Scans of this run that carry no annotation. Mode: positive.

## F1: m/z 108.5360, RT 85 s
strong, over 30%	86.0062 97.0302 98.0178
medium, 5 to 30%	78.0080

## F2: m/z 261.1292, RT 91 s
strong, over 30%	143.9966 160.9946 202.9374 226.9643 230.9231 261.1283
medium, 5 to 30%	130.0056 162.0027 162.9607 163.0165 203.0337 204.0406 221.0488

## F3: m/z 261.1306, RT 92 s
strong, over 30%	84.9594 103.0390 144.0041 160.9843 162.0037 180.0139 186.0740 193.0108 203.0392 205.0070 208.9859 213.9849 219.0018 238.0313 239.0293 240.0047 252.0158 259.1128

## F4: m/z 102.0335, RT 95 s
strong, over 30%	79.0167 88.0224 97.0285
medium, 5 to 30%	84.9595 90.9194 91.0313 100.0308

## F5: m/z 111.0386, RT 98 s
strong, over 30%	79.0176 87.0045 88.0222 89.0184 91.0294 96.0076 97.0263 99.0119
medium, 5 to 30%	105.8676 105.9536

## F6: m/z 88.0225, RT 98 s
strong, over 30%	79.0178 88.0235

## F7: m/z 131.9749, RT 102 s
strong, over 30%	84.9575 98.0165 100.9427 113.0576 113.9643 114.1043 114.9490 115.0876 131.9780

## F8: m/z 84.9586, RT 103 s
strong, over 30%	84.0236 84.9566
medium, 5 to 30%	84.0436

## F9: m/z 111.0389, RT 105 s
strong, over 30%	79.0180 80.9915 87.0023 88.0218 96.0116 97.0264 99.0123 111.0393
medium, 5 to 30%	77.9940 84.9886 90.0077 91.1070 98.0158 109.0101 109.0371
weak, up to 5%	98.0847

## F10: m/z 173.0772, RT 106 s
strong, over 30%	84.9556 85.9481 114.0920 118.9611 131.0503 131.9303 131.9997 133.9245 144.9592 150.0136 173.0795
medium, 5 to 30%	144.9976

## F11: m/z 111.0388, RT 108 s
strong, over 30%	87.0023 88.0229 89.0034 97.0279 99.0106
medium, 5 to 30%	77.9958 79.0141 99.9048 100.0241 109.0165

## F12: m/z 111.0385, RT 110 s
strong, over 30%	79.0176 87.0076 88.0218 96.0068 97.0303 99.0123
medium, 5 to 30%	93.0569 99.8909 106.0354 107.0204
weak, up to 5%	85.0694

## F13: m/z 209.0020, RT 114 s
strong, over 30%	143.9961 150.9321 164.1426 177.0041 184.9960 185.9942 193.1284
medium, 5 to 30%	123.9721 149.0596 149.9664 150.0662 158.9773 162.0037 167.9804 184.9662 186.9834 187.1248 187.9880

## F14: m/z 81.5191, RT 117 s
strong, over 30%	79.0149

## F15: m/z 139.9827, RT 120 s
strong, over 30%	139.9821
medium, 5 to 30%	82.0266 83.8835 98.9570 98.9849 116.9663 121.9731 126.9678
weak, up to 5%	78.9505 122.8615

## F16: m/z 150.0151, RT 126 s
strong, over 30%	84.9614 88.0140 89.0561 90.9764 105.9762 112.9628 131.9983 139.9763
medium, 5 to 30%	116.0519 144.1637

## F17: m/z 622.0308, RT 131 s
strong, over 30%	622.0342
medium, 5 to 30%	83.0210 172.0984 250.1079 252.9141 254.9290 288.9341 311.9501 331.9535 333.9415 346.9602 352.9565 424.1971 453.3452 476.0153 518.8535 579.4686 600.0409

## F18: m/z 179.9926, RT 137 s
strong, over 30%	85.9612 125.9995 129.9852 137.9675 139.9621 143.9964 150.0081 152.0115 152.0360 155.9912 156.9835 157.9895 163.9774 176.0324
medium, 5 to 30%	104.1440 139.0486 147.0496 162.9936

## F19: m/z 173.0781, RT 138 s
strong, over 30%	84.9592 98.9608 114.0957 144.9608 149.9443 150.0126 154.9743 173.0790
medium, 5 to 30%	126.9472 132.0032 133.9290 135.9753 151.0199 155.0411

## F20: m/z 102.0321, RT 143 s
strong, over 30%	79.0171 88.0224 97.0282
medium, 5 to 30%	82.0210 84.9556 89.0201 91.0273 100.0319
weak, up to 5%	99.9484 100.1154

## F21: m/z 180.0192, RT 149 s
strong, over 30%	117.9826 118.0280 121.9699 139.9826 151.0197 157.9433 157.9913 162.9954 175.2148 175.9788
medium, 5 to 30%	159.0497 162.0070 167.0280 167.9776 170.9643

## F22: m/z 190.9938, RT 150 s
strong, over 30%	130.0925 139.9807 149.9647 166.9798 167.9755
medium, 5 to 30%	88.0770 98.9528 108.9358 109.0618 116.9674 121.9748 123.1144 131.9688 140.0038 144.9597 145.0523 168.9771 181.1007

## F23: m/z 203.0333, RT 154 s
strong, over 30%	84.9569 97.9874 117.0044 130.0857 143.9978 146.9673 160.9664 161.9694 162.0048 162.0352 169.1214 177.0166 178.9828 179.0014 180.0193 191.9448
medium, 5 to 30%	160.9841 163.0009

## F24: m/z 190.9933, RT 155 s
strong, over 30%	139.9792 167.9775
medium, 5 to 30%	81.9426 84.9575 98.9567 105.9766 115.9703 116.0045 121.0455 125.9904 133.9707 148.9713 149.9663 166.9823 168.0019 168.9760 171.0351 183.0489

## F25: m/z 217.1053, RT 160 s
strong, over 30%	144.1060 171.0064 194.0330 194.9425 210.9679 212.9548 217.1073
medium, 5 to 30%	118.9784 124.0142 127.0818 158.9900 172.9541 173.0796 190.0052 194.8536 198.0051 205.0155 215.0855

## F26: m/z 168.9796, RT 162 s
strong, over 30%	116.9640 125.0174 128.0185 128.9877 135.9713 136.0130 136.9491 139.9825 146.0293 149.9694 150.9717 151.0401 165.0002
medium, 5 to 30%	140.9496 149.1330 164.0643

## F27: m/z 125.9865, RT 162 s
strong, over 30%	82.0023 84.9586 98.9554 101.0470 109.1185
medium, 5 to 30%	102.9727 109.1330 112.9713 124.0545

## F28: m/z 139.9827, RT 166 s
strong, over 30%	82.0274 97.0815 99.0326 118.0439 121.9718 139.9828
medium, 5 to 30%	110.0385 116.9633

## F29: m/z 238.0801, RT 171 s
strong, over 30%	238.0810
medium, 5 to 30%	89.0580 109.0957 141.0511 158.0818 159.0908 169.0454 172.0929 175.0949 184.9291 185.0670 195.1208 199.0227 215.9619 216.9887 217.1176 220.9516 234.0580

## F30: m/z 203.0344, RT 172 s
strong, over 30%	95.0819 98.9870 101.9488 130.0875 132.9719 142.9845 143.9800 144.0004 144.0731 144.1041 160.9847 161.9726 162.0164 178.9694 181.0188 200.9627 203.0340
medium, 5 to 30%	180.0198

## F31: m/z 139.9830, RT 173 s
strong, over 30%	98.9553 116.9683 124.0766 139.9833
medium, 5 to 30%	82.0253 97.0305 98.9850 106.0294 113.9645

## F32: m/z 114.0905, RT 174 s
strong, over 30%	114.0904
medium, 5 to 30%	93.5082 111.5260

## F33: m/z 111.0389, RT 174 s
strong, over 30%	79.0158 88.0222 91.0236 96.0070 97.0284 99.0076 105.0162 106.0313 111.0352
medium, 5 to 30%	109.0372

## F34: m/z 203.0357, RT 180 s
strong, over 30%	84.9560 124.0856 130.0830 142.9774 143.9950 162.0098 180.0186 181.9965 193.0076
medium, 5 to 30%	98.9732 115.9985 128.9291 139.9788 159.9648 161.0655 163.9421 181.0135 200.9882

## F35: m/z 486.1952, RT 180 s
strong, over 30%	172.0993 186.1147 199.1069 254.1051 268.1208 345.2472 395.9656 409.4384
medium, 5 to 30%	187.1175 199.9747 214.9085 269.1237 307.3735 311.1776 325.8775 432.8104 445.9710 448.2032

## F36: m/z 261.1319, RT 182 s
strong, over 30%	143.9969 152.1124 159.0658 221.0137 261.1333
medium, 5 to 30%	130.9757 131.1441 146.0463 162.0056 163.0118 203.0143 213.9769 219.0055 222.9540 235.0630 238.0352 239.1961 247.9897

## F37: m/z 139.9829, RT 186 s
strong, over 30%	82.0251 116.9656 126.9660 139.9832
medium, 5 to 30%	82.0781 98.9556 121.0329
weak, up to 5%	104.9209 113.0201 115.9944

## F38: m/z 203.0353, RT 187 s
strong, over 30%	162.0091 182.0317
medium, 5 to 30%	84.9635 93.9995 98.9807 101.9526 136.0806 143.9963 144.9960 154.9160 160.9880 163.0019 165.9879 168.0666 179.0159 180.0201 190.0419 191.9874

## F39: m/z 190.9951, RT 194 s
strong, over 30%	167.9783
medium, 5 to 30%	90.9709 117.9641 121.9776 129.0580 130.0870 139.9872 144.9625 147.0550 148.9707 149.9664 163.0019 166.9886 167.9499 168.9773 168.9983 172.9890 190.9988

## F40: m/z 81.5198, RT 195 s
strong, over 30%	79.0185

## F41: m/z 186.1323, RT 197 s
strong, over 30%	89.0413 99.0783 101.9646 101.9847 127.1031 143.0942 144.0042 149.9770 163.1146 181.1310
medium, 5 to 30%	97.9829 98.9734 116.9686 157.9971 161.9679 162.0063 163.0019 164.1160

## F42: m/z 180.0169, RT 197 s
strong, over 30%	98.9734 99.9688 107.0723 129.9789 139.9603 143.0609 143.9974 156.9567 157.9925 158.9683 159.0686 162.0058 163.1366 164.9929 169.0759 172.0229 176.0146

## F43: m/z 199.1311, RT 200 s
strong, over 30%	183.1559 199.1320
medium, 5 to 30%	98.0987 107.0452 115.9554 115.9790 125.0617 127.9891 140.0821 142.0965 158.0066 159.9670 169.1063 181.0399
weak, up to 5%	126.1670

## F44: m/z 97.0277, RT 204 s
strong, over 30%	95.0156

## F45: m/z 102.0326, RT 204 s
strong, over 30%	79.0165 88.0231 97.0270
medium, 5 to 30%	84.0363 84.0764 84.9537 89.0351 100.0298
weak, up to 5%	76.8794 88.0697

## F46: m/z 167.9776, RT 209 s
strong, over 30%	84.9613 105.9638 125.9863 126.9856 127.0820 131.9305 139.9856 141.9875 144.0012 144.9629 149.9649 153.0256 162.0039
medium, 5 to 30%	109.0145 125.0684 153.9863

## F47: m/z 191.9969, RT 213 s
strong, over 30%	119.0487 149.9635 157.0979 162.1011 167.9771 169.9763 169.9966 170.9806
medium, 5 to 30%	105.9783 121.9730 137.9603 144.9665 151.9353 168.9744 170.1703 172.9986 187.0243 188.9816

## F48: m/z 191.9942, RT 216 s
strong, over 30%	149.9680 167.9778
medium, 5 to 30%	98.9868 114.0896 116.0089 116.9896 119.0459 121.9705 132.0470 133.9685 140.9871 141.9993 150.9642 151.9380 168.9796 169.9774 172.9962 177.0626

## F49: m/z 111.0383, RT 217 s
strong, over 30%	79.0141 87.0051 88.0200 91.0237 97.0088 97.0258 99.0100
medium, 5 to 30%	88.0009 97.1087 98.9117 107.0101

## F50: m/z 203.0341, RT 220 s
strong, over 30%	84.9577 97.9944 141.9734 143.9960 145.0027 156.1006 160.9861 161.9774 162.0092 178.1199 178.9963 180.0178 182.0150 184.1429 198.0084
medium, 5 to 30%	116.9725 185.0154 197.0053

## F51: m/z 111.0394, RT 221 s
strong, over 30%	84.9632 87.0041 88.0218 97.0285 99.0113 100.0142
medium, 5 to 30%	79.0124 87.0634 97.8724

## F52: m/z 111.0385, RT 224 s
strong, over 30%	79.0164 87.0027 88.0192 89.0219 97.0268 97.9921 99.0130 106.0330
medium, 5 to 30%	87.0705 101.1244 102.0784

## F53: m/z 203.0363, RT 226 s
strong, over 30%	114.9960 116.9788 132.9738 143.9956 145.9332 150.0689 159.1330 162.0084 163.0113 179.0048 185.0179 186.9647 197.0162
medium, 5 to 30%	161.9722

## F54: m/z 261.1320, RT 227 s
strong, over 30%	97.9924 143.9970 160.1152 160.9894 162.0104 186.1175 203.0299 204.1086 217.9234 218.1377 225.1406 237.9639 261.1299
medium, 5 to 30%	101.0567 180.0193 206.9789 217.7561 246.1639

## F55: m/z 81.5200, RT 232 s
strong, over 30%	79.0165

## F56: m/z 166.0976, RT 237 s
strong, over 30%	84.9596 84.9724 102.9666 116.9662 124.0848 125.0708 125.9890 131.0757 141.9853 143.9964 145.9957 162.0067 166.0964
medium, 5 to 30%	138.0495 142.9678 155.0071

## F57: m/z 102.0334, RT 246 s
strong, over 30%	79.0160 88.0216
medium, 5 to 30%	91.0330 97.0284
weak, up to 5%	97.1222

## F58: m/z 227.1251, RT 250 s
strong, over 30%	98.1064 157.9962 167.9960 169.0025 180.0271 205.0780 208.1731 210.1744 227.1235
medium, 5 to 30%	107.0429 123.1169 143.9961 145.9327 149.1300 160.9816 180.1791 194.0496 210.0102

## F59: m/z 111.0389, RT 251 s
strong, over 30%	77.9979 88.0227 96.0085 97.0262 98.0175 99.0140
medium, 5 to 30%	79.0163 87.0010 99.0974 100.0311 106.0331 107.0222 109.0287

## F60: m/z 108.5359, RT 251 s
strong, over 30%	88.5050 97.0249 97.5153 98.5125 106.0311 106.5230

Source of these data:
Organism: Pan troglodytes
Mass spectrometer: maXis
Study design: Skin swabs from Hadza people and from chimpanzees, plus environmental items such as repellents, were profiled by untargeted LC-MS/MS. The design compares skin of different body sites and species against control blanks.
Preparation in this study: Skin swabs extracted; C18 reversed-phase LC-MS/MS, positive mode, maXis qTOF.
Sample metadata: method: C18 reversed-phase, positive mode, maXis; material: skin swab
Data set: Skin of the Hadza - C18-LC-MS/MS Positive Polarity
